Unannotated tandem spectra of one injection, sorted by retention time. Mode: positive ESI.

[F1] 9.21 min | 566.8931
strong (>30%): 226.9556 158.9650
medium (5-30%): 564.3775 564.2735 549.8298 530.8492 474.8097 466.2620 429.3599 391.8683 368.8617 362.8623 357.1490 305.2819 288.0010 281.2957 252.9577 242.0468 231.1011 208.9439 190.0781 163.0676 158.9901 90.9698
weak (<5%): 355.7625

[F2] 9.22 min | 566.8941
strong (>30%): 226.9536 158.9649
medium (5-30%): 565.3377 532.8595 521.2180 450.8224 426.3136 421.2620 417.2806 390.9076 390.8525 382.3105 334.1997 298.8862 294.9425 282.2845 228.9610 227.7430 227.2567 226.9148 224.9673 198.0514 158.8435 156.1162 151.0748 136.1195 129.0527
weak (<5%): 531.3078 498.2897 480.2242

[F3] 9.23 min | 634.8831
strong (>30%): 226.9532 158.9647
medium (5-30%): 633.1212 632.5755 630.6149 576.3447 571.4395 556.8568 485.3580 471.8394 460.8459 390.8643 377.3109 362.9305 329.2519 316.8472 299.1512 297.1649 294.9288 281.0453 275.1775 249.1893 242.0035 235.0967 228.9549 222.9153 219.1356 150.1297 133.0672
weak (<5%): 230.0705

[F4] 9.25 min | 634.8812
strong (>30%): 226.9537
medium (5-30%): 632.5305 632.2802 616.8322 616.4615 609.5336 598.4163 575.3186 565.4182 560.1492 514.3932 504.7836 489.2241 459.4114 457.3662 430.8499 391.8722 385.2424 370.2083 362.9224 298.9240 297.2438 294.9527 240.9180 239.0804 233.1204 227.9683 203.0001 197.0723 175.1521 174.9046 168.0688 158.9672 150.1297 135.0026 90.9755

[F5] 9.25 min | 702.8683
strong (>30%): 430.9138 362.9300 339.2995 226.9523 184.0734 158.9676
medium (5-30%): 684.5266 658.5297 635.4770 597.4284 563.5676 561.5143 530.8125 500.8386 495.2113 478.4464 476.3070 462.8175 451.9006 449.2096 438.5178 429.3310 386.8104 369.1943 364.2740 337.2739 336.9289 327.3011 311.1026 302.1361 294.9447 265.2554 227.9532 225.0539 215.0667 181.1553

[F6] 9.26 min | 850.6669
strong (>30%): 850.6735 791.5903 782.5967 184.0744
medium (5-30%): 848.6502 847.6658 846.3279 796.6290 795.6169 792.5873 785.6088 783.5903 783.4206 781.5793 761.9563 748.7688 748.5292 744.7171 738.7386 716.8816 670.8182 668.6293 650.8552 599.4879 580.7974 575.4475 556.8240 538.8439 534.8567 512.9273 510.5628 384.8362 366.1300 226.9541 185.0765 158.9689

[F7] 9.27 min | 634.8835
strong (>30%): 226.9521
medium (5-30%): 633.3015 631.5748 628.7570 604.5566 588.8058 586.7552 577.3492 565.5507 532.8411 501.2841 495.4461 465.2183 440.3785 430.9118 394.8721 381.3033 375.8742 373.2397 362.9317 323.1843 309.9032 304.9099 294.9350 283.9857 279.1202 277.2282 253.2205 232.9138 228.9549 227.9500 206.1284 197.0555 158.9646 150.1297 123.0845

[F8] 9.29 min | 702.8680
strong (>30%): 362.9326 294.9392 226.9533 184.0742
medium (5-30%): 695.4893 648.3145 643.4235 589.1246 574.9797 563.5435 559.5087 526.8400 522.7958 511.8821 501.8902 477.0631 458.8400 431.9494 430.9078 429.0713 419.2506 409.2578 395.1846 378.8511 364.2496 362.2408 339.2916 279.2765 237.0966 226.8668 200.9636 180.0748 167.0049 158.9663 110.1053 109.0989

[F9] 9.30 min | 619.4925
strong (>30%): 619.4932 617.4476 340.2556 339.2524 265.9625
medium (5-30%): 617.2673 615.7057 613.0124 572.5104 539.0056 511.2744 486.3933 474.8531 459.8466 434.9036 413.0229 400.3765 371.8990 371.2238 338.2431 337.2483 335.2070 329.2519 303.1575 298.9206 277.2193 265.1711 242.9201 240.9211 230.9266 227.9532 226.9597 201.9551 158.9589 150.1272 137.0708

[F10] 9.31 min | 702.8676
strong (>30%): 563.5397 362.9289 227.9530 226.9534
medium (5-30%): 659.2858 641.4663 633.5269 609.0767 561.5396 516.8019 512.4181 507.7659 507.0397 502.8895 458.8358 450.8224 439.1974 430.9163 415.2261 381.2994 366.2671 364.2588 340.2886 339.2871 329.1617 312.8778 302.9392 294.9370 273.1311 244.9163 228.9519 221.1567 197.9841 184.0825 158.9625 129.9927

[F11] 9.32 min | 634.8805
strong (>30%): 227.9622 226.9525
medium (5-30%): 602.4445 598.3920 569.3291 559.3157 524.8547 502.7823 497.8011 496.0089 489.8493 483.7721 465.3385 463.2843 458.8580 430.9118 364.8401 362.9230 357.1641 301.2063 301.1372 295.0894 294.9459 292.9225 277.1420 275.1709 245.1188 234.1212 228.9580 227.1577 227.0407 222.9064 200.9566 174.9388 158.9655 135.0049

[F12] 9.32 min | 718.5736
strong (>30%): 184.0753
medium (5-30%): 718.5812 714.5443 628.5524 601.2190 578.5358 576.5461 562.8372 561.7848 533.1122 491.9085 467.8663 466.9025 466.8683 452.3322 428.8858 421.8505 420.8577 398.8766 393.2050 381.3849 378.9072 366.1338 360.3229 339.2902 338.0382 332.8876 325.0295 311.3027 308.9036 294.9425 226.9557 186.0823 185.0761 146.9835 101.0823

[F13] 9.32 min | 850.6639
strong (>30%): 850.6522 782.5623 184.0751
medium (5-30%): 848.6487 847.6557 832.5986 808.0714 792.5845 791.5906 789.5909 783.5696 782.6187 781.5527 780.5579 761.1215 742.1884 737.7545 709.7272 672.8248 668.5933 622.8126 603.8325 566.8956 534.8433 472.9105 446.9011 425.2213 410.1844 404.9131 393.2997 336.9450 243.9517 226.9585 200.9608 177.0907 174.9362

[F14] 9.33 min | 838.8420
strong (>30%): 835.6597 768.6042 498.9276 430.9165 226.9503 184.0748 146.9811
medium (5-30%): 835.5311 803.7775 777.5963 776.6179 774.5332 771.5784 769.6260 766.6055 732.6119 718.7372 711.7806 687.4144 661.3928 656.8148 655.5760 642.6463 640.7608 624.7661 586.9625 502.8895 499.9144 441.2518 394.8919 362.9275 362.2869 295.9482 227.9622 172.1257 158.9639

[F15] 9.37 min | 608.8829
strong (>30%): 270.9778 200.9524 132.9960
medium (5-30%): 607.1921 606.4354 605.4132 588.7769 574.8557 530.8538 514.7770 494.8571 476.2245 425.8248 424.8192 417.2527 405.2656 387.2450 352.9041 351.2498 339.8812 339.8299 338.2285 336.9219 326.3081 288.8933 287.1943 268.9419 260.1202 250.1673 240.9180 226.9597 203.0710 174.9546 135.0003 107.9669

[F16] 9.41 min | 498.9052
strong (>30%): 226.9520 158.9658 90.9736
medium (5-30%): 497.3084 496.3236 462.3039 444.4642 420.8292 390.8683 385.8285 371.2047 371.1701 358.1502 352.1904 336.8135 297.9270 287.0426 245.1001 230.9256 225.0748 159.1547

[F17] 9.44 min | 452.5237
strong (>30%): 452.5241
medium (5-30%): 450.4717 449.8932 448.8891 435.2316 413.2656 383.3151 347.3295 343.1398 322.8696 321.1375 300.8955 256.9203 256.3033 219.1016 216.8977 211.0637 206.9035 135.0049
weak (<5%): 450.6998

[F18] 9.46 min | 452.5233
strong (>30%): 452.5247
medium (5-30%): 450.2141 414.2695 372.1638 352.3323 291.0249 262.8977 242.2853 214.2532 158.9664 153.1317 140.9613 135.0095 123.0404
weak (<5%): 451.0188

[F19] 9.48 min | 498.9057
strong (>30%): 226.9533 158.9655
medium (5-30%): 496.8538 491.2775 465.2569 452.3618 441.3020 435.8214 433.3362 371.1624 354.8659 352.1082 343.1767 322.8606 315.1649 300.8823 294.9459 286.3080 281.0087 270.8991 268.2132 267.9753 267.9492 240.9242 227.9563 222.9064 213.2406 190.9764 179.1039 178.9202 162.9482 162.0982 160.9650 128.1409 90.9779

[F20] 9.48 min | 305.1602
strong (>30%): 305.1591 291.1743 288.1462 212.2334 107.9689 91.0552

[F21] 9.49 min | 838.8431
strong (>30%): 835.6909 776.6072 768.5897 498.8905 430.9176 294.9469 226.9557 184.0752
medium (5-30%): 836.5237 795.6112 780.5570 779.6373 772.5239 770.6112 763.5558 749.7330 747.4515 667.2817 664.7290 655.5403 616.8075 613.5693 575.4952 574.8461 563.8575 540.9202 514.4429 497.2596 481.9878 362.9276 360.8558 227.9472 197.0807 180.9813 164.0093 158.9653

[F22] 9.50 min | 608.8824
strong (>30%): 200.9541
medium (5-30%): 607.3735 606.6086 606.4059 606.1578 605.4181 577.4061 574.8748 566.4219 545.3543 462.2910 434.8912 419.8539 410.8456 405.9109 368.8770 336.9243 324.1475 311.3097 294.9425 283.2556 270.9831 268.9340 249.1516 240.9242 235.1272 226.9538 201.9603 197.9757 156.9454 146.9809 134.9995
weak (<5%): 606.4616 243.1411

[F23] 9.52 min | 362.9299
strong (>30%): 227.0347 158.9664 123.0426 90.9767
medium (5-30%): 360.2398 300.8808 284.3279 226.9545 223.0847 205.1267 199.9914 159.9717 158.8209 157.8443

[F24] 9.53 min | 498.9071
strong (>30%): 226.9518 158.9650
medium (5-30%): 497.2684 496.5808 496.2897 490.2899 439.2057 429.2197 345.2740 339.2138 323.8752 300.8870 298.9240 231.0738 230.9226 194.0553 159.9667 156.1361 150.1248
weak (<5%): 369.3167 159.2049 159.0844 158.9062

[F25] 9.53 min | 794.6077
strong (>30%): 794.5987 226.9529 184.0742
medium (5-30%): 792.5886 790.6285 780.5656 739.5737 738.5770 737.5449 736.5508 735.5394 734.5756 733.5377 653.5546 640.7910 629.2362 611.5399 607.5822 607.5618 606.5613 605.5531 589.5562 540.3973 445.2827 428.2595 362.9192 335.2448 322.8803 226.2587 208.0042 200.9608 185.0741 162.9482 148.9857 146.9859 135.1136

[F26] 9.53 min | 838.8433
strong (>30%): 836.6416 835.6836 777.6049 769.5892 430.9171 362.9313 226.9545 184.0742
medium (5-30%): 835.5446 774.5997 768.5879 710.5227 709.5327 696.7390 685.7925 682.2062 656.8607 655.0970 641.4713 606.5743 602.8060 590.7972 566.9005 566.8714 498.8978 489.9022 430.2057 364.2740 363.9277 339.2907 339.0708 227.9592 226.9807 207.1039 174.9335 124.9996

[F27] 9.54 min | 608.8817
strong (>30%): 200.9533
medium (5-30%): 606.8194 606.4420 606.3783 567.2985 562.9458 548.4820 545.7959 543.5293 494.4322 474.4715 471.3640 465.1968 435.2108 431.8543 429.8343 377.1989 357.8527 337.1277 336.9284 319.1931 317.0102 310.9271 301.2201 294.9356 270.9793 268.9486 265.9527 257.0352 255.2387 249.1631 235.0967 230.9256 226.9555 201.1583 90.9736

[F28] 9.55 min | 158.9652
strong (>30%): 146.0827 144.0833 131.0591

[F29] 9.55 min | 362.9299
strong (>30%): 318.2019 317.2051 282.8800 278.9041 240.0723 230.0601 226.9598 158.9669 90.9753
medium (5-30%): 361.2151 360.3645 284.3011 248.7560 241.0539

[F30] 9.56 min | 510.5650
strong (>30%): 510.5645 254.2870
medium (5-30%): 508.3446 493.5608 492.5712 492.5607 492.5421 480.8262 466.0772 421.2661 391.2933 335.1901 330.8899 309.9803 309.1294 309.0944 305.1637 284.8584 282.3146 268.3012 262.9009 259.2896 258.2842 242.7533 239.9675 226.9627 200.9495 158.9639 129.9881

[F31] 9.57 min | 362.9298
strong (>30%): 300.8905 158.9670
medium (5-30%): 361.2530 361.1710 360.0434 358.4064 305.1533 278.9074 272.9305 255.2355 227.9565 226.9508 207.1383 160.9928 159.9717

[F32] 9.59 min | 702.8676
strong (>30%): 430.9135 362.9288 226.9534
medium (5-30%): 700.5106 620.8325 589.4869 580.7974 570.7593 569.6520 561.4830 551.2214 540.2770 532.8043 516.4664 510.8290 508.2908 500.8207 482.8095 431.1928 398.8766 366.9034 364.2664 345.1556 341.3063 340.2996 339.2906 337.2738 294.9424 289.1369 239.9613 227.9492 200.1378 184.0754 164.0017 158.9666 107.9545

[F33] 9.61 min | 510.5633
strong (>30%): 508.5690 507.3445 504.1131 492.5624 441.3229 438.8846 434.8248 402.8652 350.9291 312.8813 290.1734 287.3090 286.3046 279.8022 272.2931 259.3024 254.2870 251.0936 226.9477 201.8646 200.9552 199.1030 197.0807 187.0120 181.0509
medium (5-30%): 508.6049 508.3267 493.5696 462.7918 444.8041 362.8509 335.1828 329.8734

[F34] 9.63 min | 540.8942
strong (>30%): 200.9528
medium (5-30%): 539.2551 538.5917 537.5696 499.2631 487.3726 353.1883 339.1661 336.0068 317.9037 301.8836 271.9844 271.1186 270.9843 270.2869 264.1350 255.2896 250.8761 247.9123 227.9622 226.9496 203.1107 150.1297 134.9993 130.9930 129.9813

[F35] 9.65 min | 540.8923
strong (>30%): 539.3199 538.5898 537.5788 510.8470 473.3364 336.2987 275.1643 270.9810 226.9518 202.9547 200.9552 199.9774 135.0013 132.9662
medium (5-30%): 539.2551 539.1027 464.8406 447.7513 430.8581 336.9304 295.0894 268.9601 237.1089 221.9684 214.1309 201.9580 165.0892 130.9907
weak (<5%): 423.9541

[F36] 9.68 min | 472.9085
strong (>30%): 426.8315 385.2697 308.9020 252.8786 251.1220 200.9587 197.9729 197.0807 196.0789 156.9354 135.0003 132.9983
medium (5-30%): 471.3654 471.3332 470.4053 366.8043 347.2516 312.8849 263.2108 226.9567 158.9614
weak (<5%): 470.7075

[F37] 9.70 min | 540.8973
strong (>30%): 200.9526 135.0041
medium (5-30%): 539.3383 539.3016 538.5898 537.5788 520.6184 507.2279 488.3748 466.8767 442.2641 404.0365 382.8204 381.2955 282.3128 270.9875 267.1289 232.9230 205.2521 202.9944 201.9693 182.8388 175.1073 158.9676 129.9894

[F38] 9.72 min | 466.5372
strong (>30%): 466.5368
weak (<5%): 463.9914 463.3058 457.0513 456.3070 450.8562 437.2726 433.8418 422.0998 421.1681 396.3051 396.2456 331.0926 291.1574 280.9219 279.1601 243.9268 242.2808 222.9064 215.2507 208.7569 197.9813 129.9995 123.0404

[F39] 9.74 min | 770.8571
strong (>30%): 226.9517 184.0752
medium (5-30%): 768.5876 767.5825 731.5057 712.5380 711.5413 709.5244 708.5021 699.5891 644.7620 635.8683 624.2637 597.4916 585.5410 577.5023 566.8719 526.3787 456.8343 446.0810 430.9190 403.2368 378.9170 362.9304 298.9086 294.9399 243.9579 229.9649 228.9519 186.0796 185.0826 174.9309 146.9828 137.1268 129.9881 125.0085

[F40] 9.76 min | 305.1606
strong (>30%): 305.1631 289.1707 264.1318 219.0662 213.2494 212.2349 172.0343 146.0993 91.0549
medium (5-30%): 248.1223
weak (<5%): 267.1354 191.1828

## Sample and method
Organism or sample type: Homo sapiens
Mass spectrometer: maXis
Preparation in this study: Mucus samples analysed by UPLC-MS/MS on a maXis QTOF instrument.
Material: sinus mucus
Study: CF sinusitis samples
Repository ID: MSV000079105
